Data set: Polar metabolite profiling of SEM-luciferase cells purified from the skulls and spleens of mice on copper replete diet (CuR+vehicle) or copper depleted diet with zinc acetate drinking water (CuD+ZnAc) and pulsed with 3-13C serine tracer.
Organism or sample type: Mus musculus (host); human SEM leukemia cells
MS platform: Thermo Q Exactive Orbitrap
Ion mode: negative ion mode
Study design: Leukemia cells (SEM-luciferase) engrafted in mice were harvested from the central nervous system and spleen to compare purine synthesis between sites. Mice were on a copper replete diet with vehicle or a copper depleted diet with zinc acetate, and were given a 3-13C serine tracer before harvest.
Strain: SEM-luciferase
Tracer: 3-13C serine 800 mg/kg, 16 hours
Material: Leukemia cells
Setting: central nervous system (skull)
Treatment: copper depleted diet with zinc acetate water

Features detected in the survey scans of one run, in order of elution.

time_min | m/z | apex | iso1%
3.92 | 302.015 | 2.5e6 | -
3.92 | 233.987 | 2.2e6 | -
3.94 | 394.917 | 3.0e6 | -
3.94 | 91.717 | 3.0e6 | -
3.96 | 184.023 | 3.6e6 | -
3.98 | 226.010 | 4.1e6 | -
4.05 | 84.975 | 2.8e6 | -
4.07 | 152.985 | 3.0e6 | -
4.11 | 246.986 | 3.9e6 | -
4.11 | 88.107 | 3.5e6 | -
4.11 | 88.108 | 2.9e6 | -
4.11 | 78.906 | 2.7e6 | -
4.11 | 177.002 | 1.9e6 | -
4.15 | 202.014 | 2.2e6 | -
4.17 | 88.105 | 3.8e6 | -
4.21 | 94.996 | 3.0e6 | -
4.23 | 214.996 | 3.5e6 | -
4.23 | 201.997 | 2.3e6 | -
4.23 | 111.986 | 1.8e6 | -
4.24 | 156.002 | 3.3e6 | -
4.24 | 228.008 | 3.2e6 | -
4.24 | 109.983 | 2.6e6 | -
4.26 | 168.046 | 3.5e6 | -
4.28 | 178.988 | 2.6e6 | -
4.32 | 91.717 | 3.0e6 | -
4.32 | 76.748 | 1.8e6 | -
4.34 | 91.717 | 3.7e6 | -
4.34 | 395.172 | 3.5e6 | -
4.36 | 218.990 | 3.6e6 | -
4.38 | 243.986 | 2.7e6 | -
4.40 | 233.977 | 4.1e6 | -
4.40 | 173.007 | 3.4e6 | -
4.40 | 230.995 | 2.3e6 | -
4.42 | 138.981 | 3.6e6 | -
4.42 | 198.986 | 2.5e6 | -
4.44 | 192.979 | 3.6e6 | -
4.44 | 156.996 | 2.2e6 | -
4.44 | 221.982 | 2.1e6 | -
4.45 | 126.986 | 4.1e6 | -
4.45 | 94.996 | 2.3e6 | -
